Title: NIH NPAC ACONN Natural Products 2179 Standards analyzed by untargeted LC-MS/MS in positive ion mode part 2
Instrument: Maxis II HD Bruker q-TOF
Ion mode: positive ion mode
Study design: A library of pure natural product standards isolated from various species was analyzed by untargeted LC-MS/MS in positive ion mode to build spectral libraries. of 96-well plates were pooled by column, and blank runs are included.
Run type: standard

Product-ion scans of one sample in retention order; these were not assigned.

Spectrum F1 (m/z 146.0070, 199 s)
• 70.951 (int. 15)
• 72.919 (int. 14)
• 79.111 (int. 15)
• 85.991 (int. 20)
• 86.994 (int. 62)
• 88.079 (int. 19)
• 88.966 (int. 14)
• 95.009 (int. 100)
• 104.016 (int. 46)
• 116.141 (int. 19)
• 116.912 (int. 18)
• 119.928 (int. 14)
• 125.013 (int. 14)
• 134.921 (int. 21)

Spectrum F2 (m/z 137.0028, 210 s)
• 76.997 (int. 7)
• 77.986 (int. 24)
• 79.021 (int. 4)
• 86.003 (int. 31)
• 86.883 (int. 5)
• 86.994 (int. 41)
• 95.010 (int. 79)
• 95.999 (int. 100)
• 97.003 (int. 5)
• 99.000 (int. 4)
• 104.014 (int. 43)
• 116.006 (int. 11)
• 116.060 (int. 5)
• 120.965 (int. 8)

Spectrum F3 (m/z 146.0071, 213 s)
• 70.956 (int. 23)
• 72.937 (int. 47)
• 76.986 (int. 24)
• 85.999 (int. 30)
• 86.973 (int. 20)
• 90.948 (int. 25)
• 95.010 (int. 100)
• 95.990 (int. 32)
• 104.016 (int. 22)
• 116.005 (int. 48)
• 116.909 (int. 21)
• 120.918 (int. 31)
• 120.961 (int. 19)
• 128.921 (int. 20)

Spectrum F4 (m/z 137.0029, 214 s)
• 77.987 (int. 16)
• 86.004 (int. 24)
• 86.992 (int. 84)
• 87.928 (int. 10)
• 95.010 (int. 100)
• 95.973 (int. 9)
• 95.999 (int. 92)
• 97.005 (int. 10)
• 102.956 (int. 5)
• 104.015 (int. 61)
• 108.015 (int. 5)
• 116.006 (int. 10)
• 125.013 (int. 7)
• 126.011 (int. 5)

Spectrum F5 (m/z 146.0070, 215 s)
• 76.997 (int. 10)
• 77.096 (int. 8)
• 77.986 (int. 9)
• 79.019 (int. 15)
• 87.996 (int. 9)
• 90.939 (int. 7)
• 95.008 (int. 100)
• 95.994 (int. 23)
• 97.005 (int. 9)
• 104.010 (int. 9)
• 108.961 (int. 7)
• 123.964 (int. 8)
• 125.017 (int. 13)
• 134.917 (int. 7)

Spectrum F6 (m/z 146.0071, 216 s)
• 70.958 (int. 11)
• 77.984 (int. 8)
• 79.020 (int. 12)
• 85.980 (int. 9)
• 86.991 (int. 72)
• 87.042 (int. 8)
• 87.930 (int. 10)
• 94.877 (int. 10)
• 95.009 (int. 100)
• 96.002 (int. 52)
• 97.002 (int. 9)
• 104.016 (int. 46)
• 117.006 (int. 9)
• 125.013 (int. 11)

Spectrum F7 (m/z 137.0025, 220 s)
• 74.013 (int. 5)
• 76.997 (int. 11)
• 78.991 (int. 4)
• 83.031 (int. 5)
• 86.003 (int. 14)
• 86.993 (int. 56)
• 87.122 (int. 5)
• 95.010 (int. 100)
• 95.998 (int. 40)
• 97.004 (int. 14)
• 104.015 (int. 27)
• 104.989 (int. 6)
• 105.014 (int. 9)
• 116.006 (int. 23)

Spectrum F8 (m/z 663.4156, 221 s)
• 153.092 (int. 10)
• 235.136 (int. 5)
• 239.098 (int. 8)
• 257.106 (int. 36)
• 317.216 (int. 9)
• 321.179 (int. 8)
• 335.222 (int. 49)
• 336.224 (int. 31)
• 337.226 (int. 7)
• 339.191 (int. 6)
• 349.238 (int. 100)
• 351.188 (int. 12)
• 369.195 (int. 10)
• 663.422 (int. 15)

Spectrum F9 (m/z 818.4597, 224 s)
• 81.029 (int. 4)
• 130.068 (int. 6)
• 182.096 (int. 24)
• 183.100 (int. 3)
• 239.178 (int. 2)
• 339.193 (int. 4)
• 384.197 (int. 9)
• 385.198 (int. 4)
• 402.246 (int. 5)
• 442.237 (int. 21)
• 443.232 (int. 6)
• 502.259 (int. 100)
• 503.258 (int. 31)
• 504.277 (int. 3)

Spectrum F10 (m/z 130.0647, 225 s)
• 75.008 (int. 2)
• 77.038 (int. 20)
• 95.049 (int. 36)
• 95.998 (int. 2)
• 96.054 (int. 3)
• 102.046 (int. 8)
• 103.033 (int. 3)
• 103.054 (int. 42)
• 105.045 (int. 65)
• 108.997 (int. 2)
• 109.019 (int. 2)
• 126.968 (int. 1)
• 128.049 (int. 6)
• 130.065 (int. 100)

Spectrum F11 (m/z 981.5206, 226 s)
• 81.029 (int. 4)
• 130.067 (int. 3)
• 182.097 (int. 8)
• 183.100 (int. 2)
• 384.195 (int. 8)
• 402.239 (int. 2)
• 442.236 (int. 21)
• 443.238 (int. 7)
• 502.258 (int. 100)
• 503.261 (int. 21)
• 504.263 (int. 3)

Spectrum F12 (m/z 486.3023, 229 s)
• 181.088 (int. 12)
• 194.099 (int. 6)
• 195.107 (int. 6)
• 196.113 (int. 100)
• 197.118 (int. 25)
• 198.129 (int. 6)
• 208.116 (int. 7)
• 248.147 (int. 10)
• 250.163 (int. 42)
• 315.191 (int. 6)
• 317.220 (int. 9)
• 429.262 (int. 6)
• 468.294 (int. 9)
• 486.300 (int. 59)

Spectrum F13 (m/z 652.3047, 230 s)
• 242.040 (int. 9)
• 296.083 (int. 18)
• 335.163 (int. 12)
• 370.136 (int. 12)
• 440.177 (int. 10)
• 548.224 (int. 10)
• 566.235 (int. 9)
• 567.242 (int. 9)
• 576.255 (int. 100)
• 577.256 (int. 15)
• 578.255 (int. 22)
• 616.288 (int. 23)
• 634.298 (int. 30)
• 652.312 (int. 30)

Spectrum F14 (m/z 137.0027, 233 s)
• 77.000 (int. 5)
• 77.986 (int. 15)
• 86.001 (int. 16)
• 86.991 (int. 31)
• 87.902 (int. 4)
• 87.998 (int. 13)
• 91.983 (int. 6)
• 95.010 (int. 100)
• 95.999 (int. 85)
• 97.005 (int. 12)
• 99.078 (int. 6)
• 104.014 (int. 26)
• 105.937 (int. 7)
• 107.001 (int. 6)

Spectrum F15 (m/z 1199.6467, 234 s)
• 220.115 (int. 7)
• 336.178 (int. 10)
• 506.264 (int. 16)
• 513.249 (int. 14)
• 514.260 (int. 9)
• 524.283 (int. 97)
• 525.286 (int. 41)
• 564.315 (int. 19)
• 565.319 (int. 7)
• 582.323 (int. 54)
• 583.328 (int. 25)
• 600.336 (int. 100)
• 601.333 (int. 30)
• 602.336 (int. 7)

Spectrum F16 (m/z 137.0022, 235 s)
• 70.989 (int. 10)
• 76.998 (int. 12)
• 77.988 (int. 17)
• 80.011 (int. 9)
• 85.970 (int. 9)
• 86.002 (int. 22)
• 86.994 (int. 32)
• 95.010 (int. 93)
• 95.998 (int. 100)
• 102.952 (int. 8)
• 104.015 (int. 44)
• 116.007 (int. 47)
• 116.998 (int. 11)
• 125.003 (int. 12)

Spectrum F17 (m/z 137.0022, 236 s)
• 74.968 (int. 10)
• 77.972 (int. 16)
• 77.988 (int. 53)
• 78.007 (int. 10)
• 86.002 (int. 35)
• 86.993 (int. 54)
• 94.982 (int. 6)
• 95.008 (int. 56)
• 95.998 (int. 100)
• 99.005 (int. 11)
• 104.013 (int. 51)
• 116.005 (int. 13)
• 120.002 (int. 9)
• 125.011 (int. 30)

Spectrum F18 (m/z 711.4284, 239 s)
• 149.098 (int. 19)
• 171.078 (int. 14)
• 227.145 (int. 20)
• 255.137 (int. 7)
• 269.191 (int. 35)
• 297.184 (int. 9)
• 315.197 (int. 86)
• 316.195 (int. 12)
• 317.208 (int. 8)
• 323.197 (int. 14)
• 349.180 (int. 17)
• 367.190 (int. 100)
• 368.194 (int. 20)
• 385.204 (int. 11)

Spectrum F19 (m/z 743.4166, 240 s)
• 147.082 (int. 55)
• 199.148 (int. 24)
• 227.145 (int. 23)
• 245.156 (int. 26)
• 269.185 (int. 27)
• 315.194 (int. 100)
• 317.215 (int. 34)
• 421.232 (int. 59)
• 461.301 (int. 31)
• 489.297 (int. 23)
• 577.357 (int. 22)
• 605.352 (int. 46)
• 647.399 (int. 27)
• 665.405 (int. 33)

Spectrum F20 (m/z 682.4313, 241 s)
• 147.080 (int. 34)
• 171.083 (int. 17)
• 175.110 (int. 20)
• 197.133 (int. 20)
• 199.143 (int. 18)
• 215.147 (int. 21)
• 269.197 (int. 19)
• 270.190 (int. 19)
• 315.198 (int. 100)
• 317.209 (int. 46)
• 367.191 (int. 22)
• 517.304 (int. 20)
• 605.345 (int. 18)
• 665.411 (int. 33)

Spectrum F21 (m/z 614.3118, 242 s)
• 147.083 (int. 9)
• 223.100 (int. 7)
• 248.106 (int. 9)
• 273.117 (int. 8)
• 285.161 (int. 7)
• 302.164 (int. 8)
• 318.120 (int. 7)
• 498.246 (int. 10)
• 538.260 (int. 26)
• 539.265 (int. 10)
• 586.322 (int. 15)
• 596.305 (int. 29)
• 597.313 (int. 9)
• 614.319 (int. 100)

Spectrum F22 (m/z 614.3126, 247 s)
• 248.110 (int. 59)
• 261.122 (int. 21)
• 276.102 (int. 75)
• 302.123 (int. 20)
• 318.114 (int. 34)
• 334.110 (int. 22)
• 344.163 (int. 41)
• 386.176 (int. 47)
• 516.238 (int. 37)
• 517.248 (int. 23)
• 586.320 (int. 67)
• 587.319 (int. 25)
• 596.310 (int. 33)
• 614.317 (int. 100)

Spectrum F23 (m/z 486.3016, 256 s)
• 168.082 (int. 12)
• 181.090 (int. 25)
• 182.096 (int. 5)
• 194.097 (int. 6)
• 196.114 (int. 100)
• 197.116 (int. 17)
• 220.113 (int. 7)
• 235.136 (int. 10)
• 236.140 (int. 11)
• 250.160 (int. 44)
• 251.166 (int. 8)
• 428.259 (int. 14)
• 468.297 (int. 8)
• 486.305 (int. 44)

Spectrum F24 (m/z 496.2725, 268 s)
• 105.068 (int. 44)
• 118.066 (int. 37)
• 143.086 (int. 26)
• 144.082 (int. 41)
• 146.060 (int. 28)
• 156.084 (int. 24)
• 157.100 (int. 46)
• 171.119 (int. 28)
• 182.096 (int. 55)
• 196.113 (int. 32)
• 197.134 (int. 29)
• 400.227 (int. 48)
• 478.263 (int. 54)
• 496.273 (int. 100)

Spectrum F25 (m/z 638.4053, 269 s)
• 118.065 (int. 19)
• 130.066 (int. 12)
• 146.061 (int. 32)
• 157.101 (int. 16)
• 196.112 (int. 14)
• 215.145 (int. 11)
• 342.184 (int. 17)
• 378.209 (int. 12)
• 400.224 (int. 10)
• 418.239 (int. 12)
• 478.258 (int. 35)
• 496.270 (int. 100)
• 497.278 (int. 32)
• 638.404 (int. 15)

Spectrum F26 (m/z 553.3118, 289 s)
• 175.019 (int. 8)
• 221.142 (int. 6)
• 223.070 (int. 8)
• 251.047 (int. 100)
• 252.053 (int. 6)
• 297.093 (int. 6)
• 299.063 (int. 8)
• 307.110 (int. 50)
• 355.074 (int. 8)
• 363.172 (int. 68)
• 364.174 (int. 18)
• 419.241 (int. 43)
• 420.240 (int. 8)
• 475.298 (int. 19)

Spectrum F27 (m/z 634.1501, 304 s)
• 93.053 (int. 1)
• 147.918 (int. 1)
• 175.944 (int. 1)
• 203.047 (int. 1)
• 255.835 (int. 1)
• 275.897 (int. 1)
• 300.074 (int. 1)
• 301.056 (int. 2)
• 313.937 (int. 1)
• 343.857 (int. 1)
• 495.100 (int. 1)
• 515.074 (int. 1)
• 581.759 (int. 1)
• 634.153 (int. 100)

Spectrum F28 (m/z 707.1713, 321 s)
• 93.053 (int. 1)
• 223.061 (int. 1)
• 227.030 (int. 1)
• 287.010 (int. 1)
• 301.061 (int. 2)
• 303.057 (int. 1)
• 357.060 (int. 1)
• 358.071 (int. 2)
• 359.053 (int. 1)
• 361.030 (int. 1)
• 362.027 (int. 1)
• 371.158 (int. 1)
• 431.091 (int. 1)
• 707.171 (int. 100)

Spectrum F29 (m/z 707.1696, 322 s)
• 225.037 (int. 1)
• 226.043 (int. 1)
• 227.042 (int. 1)
• 301.063 (int. 2)
• 302.055 (int. 2)
• 357.062 (int. 2)
• 358.072 (int. 1)
• 359.075 (int. 1)
• 371.161 (int. 1)
• 413.932 (int. 1)
• 433.072 (int. 1)
• 442.081 (int. 1)
• 705.032 (int. 1)
• 707.173 (int. 100)

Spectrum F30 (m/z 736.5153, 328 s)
• 106.067 (int. 5)
• 118.065 (int. 8)
• 146.060 (int. 14)
• 182.097 (int. 9)
• 200.109 (int. 10)
• 242.123 (int. 5)
• 360.195 (int. 8)
• 378.204 (int. 7)
• 400.228 (int. 10)
• 418.237 (int. 18)
• 419.242 (int. 6)
• 478.262 (int. 19)
• 496.272 (int. 100)
• 497.270 (int. 22)

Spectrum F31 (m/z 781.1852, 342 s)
• 184.892 (int. 2)
• 225.041 (int. 2)
• 284.809 (int. 1)
• 286.014 (int. 1)
• 299.073 (int. 2)
• 300.064 (int. 2)
• 301.048 (int. 2)
• 303.048 (int. 2)
• 356.072 (int. 3)
• 357.079 (int. 2)
• 358.066 (int. 4)
• 360.060 (int. 1)
• 374.100 (int. 1)
• 781.189 (int. 100)

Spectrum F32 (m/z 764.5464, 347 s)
• 118.066 (int. 10)
• 146.061 (int. 11)
• 157.101 (int. 5)
• 196.111 (int. 6)
• 200.108 (int. 10)
• 360.199 (int. 10)
• 378.206 (int. 7)
• 400.228 (int. 10)
• 418.238 (int. 15)
• 419.239 (int. 5)
• 478.262 (int. 22)
• 479.264 (int. 7)
• 496.270 (int. 100)
• 497.273 (int. 25)

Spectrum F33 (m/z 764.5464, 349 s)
• 130.066 (int. 14)
• 131.081 (int. 11)
• 146.061 (int. 21)
• 172.076 (int. 10)
• 175.115 (int. 18)
• 200.110 (int. 17)
• 214.123 (int. 14)
• 342.190 (int. 9)
• 360.195 (int. 14)
• 418.244 (int. 30)
• 478.260 (int. 33)
• 479.263 (int. 14)
• 496.269 (int. 100)
• 497.277 (int. 23)

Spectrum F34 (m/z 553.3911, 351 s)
• 139.914 (int. 5)
• 205.014 (int. 5)
• 251.045 (int. 5)
• 253.035 (int. 5)
• 255.234 (int. 8)
• 294.077 (int. 9)
• 301.213 (int. 7)
• 312.698 (int. 5)
• 313.181 (int. 76)
• 314.188 (int. 7)
• 357.138 (int. 6)
• 381.141 (int. 6)
• 505.326 (int. 7)
• 553.396 (int. 100)

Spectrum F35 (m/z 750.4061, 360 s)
• 331.148 (int. 4)
• 333.067 (int. 3)
• 387.215 (int. 2)
• 487.185 (int. 3)
• 637.291 (int. 2)
• 693.353 (int. 13)
• 694.360 (int. 7)
• 695.362 (int. 4)
• 709.385 (int. 100)
• 710.386 (int. 36)
• 711.386 (int. 32)
• 712.391 (int. 4)

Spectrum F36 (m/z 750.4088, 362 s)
• 147.120 (int. 2)
• 331.149 (int. 2)
• 333.067 (int. 3)
• 387.210 (int. 4)
• 487.196 (int. 2)
• 631.440 (int. 2)
• 653.328 (int. 2)
• 693.354 (int. 15)
• 694.356 (int. 6)
• 695.343 (int. 5)
• 709.384 (int. 100)
• 710.386 (int. 32)
• 711.384 (int. 30)
• 712.385 (int. 4)

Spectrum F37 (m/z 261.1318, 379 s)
• 105.035 (int. 11)
• 124.936 (int. 11)
• 146.072 (int. 11)
• 152.994 (int. 8)
• 154.883 (int. 9)
• 156.955 (int. 11)
• 171.001 (int. 18)
• 189.008 (int. 17)
• 189.096 (int. 15)
• 194.012 (int. 15)
• 233.901 (int. 11)
• 246.904 (int. 13)
• 251.916 (int. 12)
• 261.131 (int. 100)

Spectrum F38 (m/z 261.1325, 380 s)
• 107.052 (int. 5)
• 116.973 (int. 4)
• 122.058 (int. 4)
• 154.948 (int. 4)
• 170.996 (int. 13)
• 173.043 (int. 4)
• 173.085 (int. 5)
• 184.942 (int. 4)
• 189.088 (int. 6)
• 190.995 (int. 4)
• 194.010 (int. 4)
• 220.167 (int. 7)
• 256.891 (int. 8)
• 261.131 (int. 100)

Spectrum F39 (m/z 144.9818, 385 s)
• 90.934 (int. 3)
• 98.951 (int. 18)
• 101.915 (int. 3)
• 120.949 (int. 7)
• 121.967 (int. 100)
• 130.062 (int. 4)
• 131.964 (int. 20)

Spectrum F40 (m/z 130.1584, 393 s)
• 78.015 (int. 16)
• 103.053 (int. 11)
• 126.965 (int. 5)
• 130.162 (int. 100)

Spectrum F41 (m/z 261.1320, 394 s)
• 92.946 (int. 4)
• 106.074 (int. 6)
• 121.065 (int. 6)
• 128.060 (int. 4)
• 149.063 (int. 7)
• 154.948 (int. 12)
• 154.978 (int. 4)
• 170.999 (int. 12)
• 176.003 (int. 6)
• 194.018 (int. 7)
• 214.991 (int. 4)
• 233.902 (int. 4)
• 239.892 (int. 5)
• 261.133 (int. 100)

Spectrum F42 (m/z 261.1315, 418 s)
• 92.949 (int. 4)
• 105.071 (int. 8)
• 115.962 (int. 3)
• 123.072 (int. 4)
• 133.062 (int. 6)
• 133.972 (int. 4)
• 170.994 (int. 11)
• 174.066 (int. 3)
• 190.127 (int. 3)
• 192.862 (int. 3)
• 212.023 (int. 6)
• 214.122 (int. 3)
• 245.840 (int. 3)
• 261.132 (int. 100)

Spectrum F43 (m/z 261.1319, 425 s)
• 79.019 (int. 3)
• 107.057 (int. 4)
• 108.925 (int. 3)
• 132.058 (int. 3)
• 154.946 (int. 3)
• 164.947 (int. 5)
• 170.995 (int. 15)
• 189.007 (int. 8)
• 194.007 (int. 5)
• 220.114 (int. 4)
• 237.006 (int. 3)
• 238.882 (int. 5)
• 245.159 (int. 3)
• 261.132 (int. 100)

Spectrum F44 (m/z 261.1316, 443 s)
• 105.071 (int. 5)
• 110.943 (int. 4)
• 133.065 (int. 3)
• 154.947 (int. 5)
• 161.100 (int. 4)
• 162.998 (int. 6)
• 171.000 (int. 11)
• 203.960 (int. 4)
• 210.899 (int. 4)
• 220.880 (int. 11)
• 228.896 (int. 6)
• 238.884 (int. 5)
• 246.900 (int. 4)
• 261.130 (int. 100)

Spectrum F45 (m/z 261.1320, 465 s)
• 105.064 (int. 8)
• 107.089 (int. 6)
• 110.054 (int. 3)
• 122.060 (int. 5)
• 128.065 (int. 6)
• 131.051 (int. 4)
• 133.067 (int. 5)
• 145.067 (int. 10)
• 145.096 (int. 4)
• 146.076 (int. 4)
• 164.071 (int. 4)
• 175.106 (int. 3)
• 189.097 (int. 4)
• 261.131 (int. 100)

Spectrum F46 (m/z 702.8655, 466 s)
• 90.977 (int. 44)
• 158.965 (int. 48)
• 162.998 (int. 4)
• 226.953 (int. 100)
• 227.954 (int. 3)
• 294.942 (int. 9)
• 362.925 (int. 40)
• 430.915 (int. 30)

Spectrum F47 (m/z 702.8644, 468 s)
• 90.977 (int. 48)
• 158.964 (int. 48)
• 226.893 (int. 2)
• 226.952 (int. 100)
• 227.951 (int. 2)
• 294.939 (int. 10)
• 362.927 (int. 33)
• 430.913 (int. 24)
• 498.901 (int. 5)

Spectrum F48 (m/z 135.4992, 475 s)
• 72.936 (int. 67)
• 76.995 (int. 16)
• 79.023 (int. 22)
• 86.004 (int. 40)
• 86.996 (int. 12)
• 88.968 (int. 8)
• 90.949 (int. 49)
• 95.010 (int. 100)
• 95.999 (int. 39)
• 104.015 (int. 42)
• 105.012 (int. 10)
• 108.961 (int. 19)
• 120.941 (int. 17)
• 125.961 (int. 8)

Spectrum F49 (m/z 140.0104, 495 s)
• 74.988 (int. 12)
• 78.996 (int. 100)
• 80.991 (int. 42)
• 97.008 (int. 84)
• 99.004 (int. 56)
• 109.973 (int. 10)
• 110.010 (int. 31)
• 117.015 (int. 16)
• 117.993 (int. 12)
• 118.018 (int. 14)
• 119.007 (int. 15)
• 124.964 (int. 15)
• 125.002 (int. 11)
• 125.972 (int. 15)

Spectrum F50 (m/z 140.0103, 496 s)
• 78.970 (int. 9)
• 78.996 (int. 13)
• 80.992 (int. 8)
• 81.017 (int. 11)
• 82.985 (int. 9)
• 90.988 (int. 8)
• 97.008 (int. 100)
• 99.005 (int. 74)
• 101.992 (int. 8)
• 108.994 (int. 10)
• 119.014 (int. 23)
• 124.965 (int. 36)
• 132.005 (int. 10)
• 135.095 (int. 14)

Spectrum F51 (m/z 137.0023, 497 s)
• 76.998 (int. 5)
• 77.984 (int. 15)
• 79.021 (int. 7)
• 86.002 (int. 42)
• 86.992 (int. 100)
• 87.999 (int. 9)
• 95.009 (int. 96)
• 95.998 (int. 54)
• 97.002 (int. 19)
• 99.004 (int. 8)
• 104.015 (int. 35)
• 116.005 (int. 19)
• 118.068 (int. 5)
• 125.013 (int. 12)

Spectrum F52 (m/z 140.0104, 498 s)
• 77.990 (int. 10)
• 78.996 (int. 100)
• 80.992 (int. 18)
• 86.993 (int. 8)
• 97.009 (int. 90)
• 99.005 (int. 80)
• 106.957 (int. 15)
• 108.998 (int. 8)
• 109.015 (int. 11)
• 110.010 (int. 19)
• 117.015 (int. 26)
• 119.016 (int. 11)
• 120.940 (int. 8)
• 124.964 (int. 20)

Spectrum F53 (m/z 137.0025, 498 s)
• 76.999 (int. 13)
• 77.986 (int. 36)
• 86.002 (int. 32)
• 86.993 (int. 67)
• 95.009 (int. 99)
• 95.999 (int. 100)
• 97.004 (int. 9)
• 99.009 (int. 9)
• 100.984 (int. 7)
• 104.013 (int. 52)
• 105.018 (int. 8)
• 108.013 (int. 7)
• 108.995 (int. 8)
• 109.990 (int. 7)

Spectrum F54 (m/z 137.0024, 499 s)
• 74.013 (int. 17)
• 77.987 (int. 24)
• 86.002 (int. 34)
• 86.994 (int. 76)
• 87.099 (int. 7)
• 87.928 (int. 18)
• 87.995 (int. 17)
• 95.011 (int. 100)
• 95.999 (int. 96)
• 97.004 (int. 20)
• 102.952 (int. 18)
• 104.014 (int. 41)
• 108.998 (int. 7)
• 116.004 (int. 12)

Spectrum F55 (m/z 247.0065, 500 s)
• 90.904 (int. 13)
• 125.002 (int. 42)
• 125.974 (int. 12)
• 140.996 (int. 11)
• 143.012 (int. 43)
• 143.984 (int. 32)
• 153.895 (int. 28)
• 159.007 (int. 100)
• 168.919 (int. 19)
• 168.992 (int. 32)
• 171.903 (int. 25)
• 186.929 (int. 50)
• 187.003 (int. 66)
• 189.916 (int. 12)

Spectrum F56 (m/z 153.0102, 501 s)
• 78.996 (int. 29)
• 79.019 (int. 10)
• 88.993 (int. 12)
• 90.947 (int. 20)
• 97.009 (int. 100)
• 100.944 (int. 10)
• 101.015 (int. 16)
• 104.993 (int. 16)
• 110.022 (int. 16)
• 118.018 (int. 10)
• 123.007 (int. 18)
• 140.981 (int. 23)
• 141.016 (int. 15)
• 141.992 (int. 12)

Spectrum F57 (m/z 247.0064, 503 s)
• 90.904 (int. 16)
• 125.001 (int. 45)
• 140.997 (int. 27)
• 143.013 (int. 76)
• 143.985 (int. 44)
• 153.895 (int. 21)
• 159.007 (int. 100)
• 168.919 (int. 25)
• 168.993 (int. 36)
• 171.906 (int. 42)
• 186.928 (int. 60)
• 187.003 (int. 93)
• 189.913 (int. 16)
• 204.940 (int. 11)
